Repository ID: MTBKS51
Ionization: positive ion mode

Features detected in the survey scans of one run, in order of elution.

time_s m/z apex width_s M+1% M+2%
985 514.525 5.7e1 8 - -
985 663.458 5.2e1 5 - -
985 371.283 5.0e1 5 - -
986 610.617 1.4e2 7 - -
986 688.654 1.0e2 8 - -
986 439.394 1.0e2 5 - -
986 726.633 9.3e1 9 - -
986 794.578 9.0e1 6 - -
986 411.360 8.5e1 10 - -
986 486.398 7.5e1 4 - -
986 408.364 7.0e1 4 - -
986 353.296 5.7e1 21 - -
986 525.515 1.4e2 3 - -
986 660.635 1.4e2 22 - -
986 684.608 1.4e2 7 - -
986 746.569 1.4e2 18 - -
986 467.418 1.2e2 3 - -
986 617.577 1.1e2 7 - -
986 802.629 9.1e1 4 - -
986 584.615 5.5e1 5 - -
986 717.569 5.4e1 4 - -
986 405.314 5.2e1 3 - -
986 413.286 4.8e1 7 - -
986 352.307 4.8e1 4 - -
986 730.711 4.2e1 8 - -
987 793.563 1.5e2 5 - -
987 465.405 1.4e2 6 - -
987 624.637 1.2e2 6 - -
987 673.594 9.5e1 4 - -
987 433.352 8.4e1 11 - -
987 394.344 7.5e1 13 - -
987 408.354 6.5e1 8 - -
987 659.625 6.0e1 7 - -
987 417.320 6.0e1 6 - -
987 772.606 5.8e1 3 - -
987 628.575 1.6e2 6 - -
987 567.556 1.4e2 4 - -
987 543.449 1.4e2 21 - -
987 533.475 1.3e2 5 - -
987 645.589 1.2e2 4 - -
987 501.416 1.0e2 3 - -
987 702.680 7.8e1 10 61 -
987 809.541 7.7e1 6 - -
988 542.441 1.6e2 16 - -
988 581.580 1.5e2 13 - -
988 642.575 1.4e2 8 - -
988 512.519 1.4e2 15 - -
988 437.374 1.3e2 3 - -
988 476.421 1.1e2 3 - -
988 475.396 1.0e2 8 - -
988 659.523 8.9e1 13 - -
988 661.649 7.5e1 7 - -
988 471.370 7.4e1 9 - -
988 365.299 5.4e1 5 - -
988 556.461 1.7e2 10 - -
988 749.533 1.7e2 4 55 35
988 421.355 9.2e1 24 - -
988 747.576 7.0e1 17 - -
988 924.262 6.3e1 11 - -
988 402.298 5.2e1 13 - -
988 458.367 5.1e1 11 - -
989 557.461 1.4e2 7 - -
989 379.307 1.4e2 27 - -
989 493.444 1.3e2 14 - -
989 575.530 1.3e2 5 - -
989 714.574 1.2e2 6 - -
989 678.677 1.1e2 7 - -
989 758.596 1.0e2 8 75 -
989 750.554 9.8e1 4 - -
989 635.616 9.7e1 6 - -
989 367.310 9.6e1 22 - -
989 649.635 8.4e1 4 - -
989 554.461 8.0e1 4 - -
989 707.522 8.0e1 4 - -
989 541.550 7.8e1 17 - -
989 706.507 6.5e1 4 - -
989 369.321 5.7e1 13 - -
989 655.258 5.5e1 4 - -
989 694.722 3.9e1 5 - -
989 586.527 1.7e2 9 - -
989 749.538 1.5e2 5 - -
989 466.426 1.4e2 15 - -
989 490.432 1.4e2 16 - -
989 705.515 1.3e2 6 - -
989 545.473 1.2e2 5 - -
989 502.431 1.1e2 10 - -
989 633.606 1.1e2 16 - -
989 637.628 1.0e2 8 - -
989 488.415 9.8e1 7 - -
989 474.393 8.3e1 5 - -
989 715.588 8.1e1 4 - -
989 651.650 8.1e1 12 - -
989 433.356 7.6e1 5 - -
989 692.699 7.3e1 4 - -
989 925.265 6.3e1 8 92 -
989 926.271 6.3e1 7 - -
989 378.313 3.9e1 7 - -
990 558.488 1.5e2 4 - -
990 664.656 1.4e2 14 - -
990 644.606 1.4e2 8 - -
990 461.380 1.2e2 8 - -
990 527.431 1.1e2 11 - -
990 448.323 1.0e2 2 - -
990 500.411 7.4e1 9 - -
990 489.338 7.3e1 4 - -
990 426.405 6.9e1 7 - -
990 672.526 6.5e1 6 - -
990 409.359 5.9e1 3 - -
990 486.503 4.7e1 14 - -
990 702.545 1.7e2 13 45 -
990 575.520 1.6e2 11 - -
990 631.587 1.1e2 6 - -
990 599.523 1.1e2 6 - -
990 425.378 1.0e2 15 - -
990 793.576 8.8e1 3 - -
990 697.586 7.1e1 6 - -
990 412.388 6.1e1 10 - -
990 688.516 6.1e1 7 - -
990 660.499 6.0e1 3 - -
991 654.595 1.3e2 5 - -
991 567.568 1.2e2 3 - -
991 626.657 4.9e1 4 - -
991 601.526 1.3e2 4 - -
991 712.616 9.8e1 3 - -
991 626.199 8.2e1 10 - -
992 648.633 1.6e2 14 - -
992 553.545 1.5e2 17 - -
992 661.499 1.4e2 8 - -
992 424.375 1.3e2 9 - -
992 638.649 1.2e2 11 - -
992 616.468 1.0e2 11 - -
992 685.586 1.0e2 5 - -
992 663.639 9.7e1 7 - -
992 436.390 8.6e1 5 - -
992 686.651 8.1e1 3 - -
992 596.497 7.3e1 8 - -
992 790.593 6.0e1 3 - -
992 724.637 6.0e1 5 - -
992 406.341 5.4e1 5 - -
992 927.256 4.8e1 5 - -
992 660.635 1.3e2 5 - -
992 584.497 1.3e2 5 - -
992 599.508 1.1e2 6 - -
992 555.452 1.1e2 12 - -
992 502.423 1.1e2 4 - -
992 690.669 1.0e2 5 - -
992 735.452 1.0e2 4 42 -
992 726.625 9.2e1 7 - -
992 366.324 8.6e1 20 - -
992 541.443 7.6e1 5 - -
992 710.635 7.1e1 13 - -
992 711.615 6.7e1 6 - -
992 392.310 6.7e1 4 - -
992 663.482 5.7e1 3 - -
992 750.539 5.3e1 5 - -
992 739.615 5.3e1 4 - -
993 583.488 1.1e2 6 - -
993 627.537 1.0e2 6 - -
993 678.686 9.7e1 5 - -
993 618.459 6.7e1 4 - -
993 354.292 6.4e1 10 - -
993 426.400 5.7e1 5 - -
993 674.507 5.2e1 7 - -
993 371.278 4.9e1 7 - -
993 401.290 1.5e2 21 - -
993 411.364 8.2e1 17 - -
993 583.600 7.1e1 6 - -
993 469.450 6.4e1 3 - -
994 617.470 1.6e2 6 - -
994 572.440 1.5e2 8 - -
994 626.544 1.5e2 11 - -
994 598.526 1.2e2 4 - -
994 641.551 1.0e2 8 - -
994 555.561 9.7e1 4 - -
994 477.418 9.6e1 7 - -
994 488.405 8.8e1 5 - -
994 712.203 7.2e1 3 - -
994 345.248 5.3e1 4 - -
994 567.562 1.6e2 12 - -
994 424.369 1.3e2 9 - -
994 716.188 1.3e2 5 - -
994 481.443 1.3e2 4 - -
994 668.594 1.1e2 5 - -
994 683.189 1.1e2 3 - -
994 707.212 7.6e1 4 - -
994 704.688 7.1e1 6 - -
994 790.611 6.8e1 12 - -
994 444.358 6.1e1 7 - -
994 654.211 5.4e1 6 - -
994 217.111 5.3e1 5 - -
995 584.508 1.3e2 4 - -
995 498.504 1.2e2 9 - -
995 682.614 1.0e2 6 - -
995 709.223 9.8e1 3 - -
995 569.587 9.1e1 21 - -
995 685.193 8.8e1 3 - -
995 690.184 8.3e1 3 - -
995 706.700 7.3e1 10 - -
995 513.515 6.9e1 5 - -
995 556.581 6.1e1 8 - -
995 691.667 5.9e1 6 - -
995 728.192 5.8e1 2 - -
995 352.306 4.9e1 6 - -
995 475.402 1.2e2 9 - -
995 645.610 7.4e1 7 - -
996 542.447 1.6e2 3 - -
996 530.453 1.5e2 7 - -
996 740.653 7.9e1 4 - -
996 727.617 6.6e1 4 - -
996 587.501 1.5e2 5 - -
996 657.550 1.4e2 4 - -
996 465.409 1.4e2 9 - -
996 439.396 9.5e1 16 - -
996 583.591 9.2e1 5 - -
996 696.632 8.0e1 5 - -
996 514.529 4.8e1 5 - -
996 431.339 3.9e1 2 - -
997 535.495 1.7e2 8 - -
997 481.435 1.7e2 6 - -
997 601.512 1.6e2 11 - -
997 511.489 1.2e2 5 - -
997 698.608 1.1e2 8 - -
997 685.580 1.1e2 5 - -
997 682.624 9.6e1 5 - -
997 442.355 5.7e1 6 - -
997 427.398 5.6e1 5 - -
998 644.596 1.6e2 8 - -
998 559.476 1.4e2 16 - -
998 595.593 1.4e2 8 - -
998 545.468 1.2e2 7 - -
998 464.412 1.2e2 5 - -
998 582.490 1.2e2 7 - -
998 497.483 1.1e2 10 - -
998 419.356 9.1e1 6 - -
998 718.712 5.5e1 5 - -
998 420.365 5.3e1 2 - -
998 382.336 5.1e1 8 - -
998 402.294 4.7e1 5 - -
998 666.680 7.8e1 6 - -
998 407.345 6.9e1 6 - -
998 675.661 6.3e1 5 - -
998 369.315 5.6e1 7 - -
998 716.705 4.8e1 6 - -
998 528.545 4.7e1 3 - -
999 437.381 1.5e2 17 - -
999 507.455 1.5e2 10 - -
999 556.450 1.4e2 4 - -
999 505.445 1.3e2 4 - -
999 654.586 1.1e2 5 - -
999 699.588 9.8e1 4 - -
999 367.314 8.7e1 3 - -
999 389.286 6.5e1 20 - -
999 706.715 6.3e1 8 - -
999 291.259 5.6e1 10 - -
999 442.440 4.3e1 10 - -
999 349.295 4.2e1 9 - -
999 447.357 1.6e2 15 - -
999 561.506 1.5e2 10 - -
999 463.397 1.3e2 40 - -
999 627.537 1.1e2 6 - -
999 596.507 1.0e2 6 - -
999 540.453 9.4e1 3 - -
999 486.391 9.1e1 3 - -
999 623.623 9.0e1 5 - -
999 488.421 8.5e1 6 - -
999 539.443 7.1e1 6 - -
999 457.357 6.9e1 6 - -
999 409.352 6.1e1 10 - -
999 837.598 6.0e1 6 - -
999 789.614 5.6e1 6 - -
1000 414.278 1.7e2 4 - -
1000 451.399 1.3e2 7 - -
1000 422.356 1.2e2 2 - -
1000 663.649 7.8e1 4 - -
1000 675.519 6.2e1 5 - -
1000 714.678 6.0e1 3 - -
1000 102.094 6.0e1 19 - -
1000 611.636 5.7e1 6 - -
1000 150.033 5.7e1 3 - -
1000 584.612 5.2e1 6 - -
1000 920.701 5.2e1 5 - -
1000 584.501 1.4e2 3 - -
1000 621.598 1.2e2 5 - -
1000 559.487 1.2e2 7 - -
1000 498.498 1.2e2 7 - -
1000 545.478 1.2e2 4 - -
1000 502.431 1.1e2 18 - -
1000 474.389 8.4e1 4 - -
1000 377.306 6.6e1 4 - -
1000 681.567 5.7e1 4 - -
1000 707.495 4.9e1 5 - -
1001 558.490 1.5e2 4 - -
1001 473.371 1.2e2 4 - -
1001 443.345 9.2e1 10 - -
1001 920.714 4.6e1 12 - -
1001 603.562 1.2e2 7 - -
1001 617.577 1.1e2 12 - -
1001 541.454 1.1e2 5 - -
1001 635.627 1.1e2 23 - -
1001 647.622 1.0e2 4 - -
1001 730.705 5.4e1 7 - -
1001 653.677 4.3e1 4 - -
1002 579.562 1.7e2 10 - -
1002 481.428 1.5e2 3 - -
1002 619.583 1.3e2 6 - -
1002 649.633 1.2e2 5 - -
1002 539.537 1.2e2 6 - -
1002 635.614 1.2e2 11 - -
1002 652.661 1.1e2 8 - -
1002 273.173 8.4e1 20 - -
1002 372.326 8.0e1 4 - -
1002 367.308 7.7e1 4 - -
1002 395.343 7.1e1 9 - -
1002 434.375 7.1e1 13 - -
1002 834.634 6.0e1 9 - -
1002 711.617 6.0e1 6 - -
1002 412.392 4.2e1 5 - -
1002 543.454 1.4e2 9 - -
1002 467.421 1.2e2 6 - -
1002 690.666 1.1e2 5 - -
1002 692.687 9.6e1 4 - -
1002 655.571 9.1e1 5 - -
1002 500.422 8.2e1 5 - -
1002 683.594 7.1e1 4 - -
1002 707.671 7.0e1 6 - -
1002 761.584 4.1e1 4 - -
1003 547.489 1.5e2 4 - -
1003 527.429 1.1e2 13 - -
1003 488.409 9.2e1 3 - -
1003 661.640 8.0e1 9 - -
1003 533.368 7.2e1 9 - -
1003 659.629 7.0e1 5 - -
1003 541.554 6.6e1 10 - -
1003 688.536 5.3e1 3 - -
1003 409.359 4.7e1 6 - -
1003 689.526 4.6e1 3 - -
1003 921.724 4.1e1 5 - -
1003 551.525 1.7e2 8 - -
1003 504.454 1.4e2 7 - -
1003 544.477 1.4e2 7 - -
1003 513.416 1.2e2 4 - -
1003 380.322 9.7e1 10 - -
1003 744.589 8.7e1 4 - -
1003 446.351 7.5e1 6 - -
1003 789.598 5.8e1 9 - -
1003 313.243 5.6e1 17 - -
1003 412.385 5.4e1 6 - -
1004 593.575 1.7e2 16 - -
1004 537.505 1.7e2 3 - -
1004 587.513 1.4e2 4 - -
1004 568.474 1.4e2 6 - -
1004 495.457 1.4e2 4 - -
1004 357.268 1.3e2 16 - -
1004 688.653 1.0e2 3 - -
1004 515.424 9.6e1 15 - -
1004 460.382 8.1e1 37 - -
1004 369.322 7.4e1 6 - -
1004 417.323 5.9e1 4 - -
1004 687.650 4.8e1 7 - -
1004 730.720 4.0e1 7 - -
1004 526.426 1.5e2 4 - -
1004 598.521 1.3e2 5 - -
1004 599.523 1.2e2 5 - -
1004 685.583 1.0e2 3 - -
1004 433.355 7.6e1 12 - -
1004 336.284 4.2e1 4 - -
1005 518.461 1.7e2 10 - -
1005 660.635 1.7e2 9 - -
1005 452.410 1.5e2 18 - -
1005 511.501 1.5e2 18 - -
1005 626.565 1.4e2 4 - -
1005 410.361 1.3e2 6 - -
1005 595.597 1.3e2 7 - -
1005 585.496 1.2e2 6 - -
1005 672.626 1.2e2 5 - -
1005 638.655 1.1e2 8 - -
1005 674.651 1.1e2 6 50 -
1005 699.600 1.0e2 5 - -
1005 394.336 9.9e1 14 - -
1005 474.403 8.9e1 6 - -
1005 369.320 8.4e1 17 - -
1005 429.316 7.6e1 7 - -
1005 766.660 4.1e1 3 - -
1005 774.597 3.8e1 4 - -
1005 698.605 1.4e2 5 - -
1005 461.384 1.2e2 14 - -
1005 483.460 1.0e2 4 - -
1005 617.583 9.1e1 8 - -
1005 146.986 7.3e1 24 - -
1005 717.582 6.4e1 5 - -
1005 398.364 4.5e1 4 - -
1006 644.608 1.4e2 7 - -
1006 640.573 1.3e2 26 - -
1006 453.409 1.1e2 19 - -
1006 381.323 8.9e1 27 - -
1006 637.540 8.7e1 3 - -
1006 663.658 8.3e1 8 - -
1006 660.489 5.8e1 6 - -
1006 718.694 5.7e1 5 - -
1006 456.448 5.7e1 4 - -
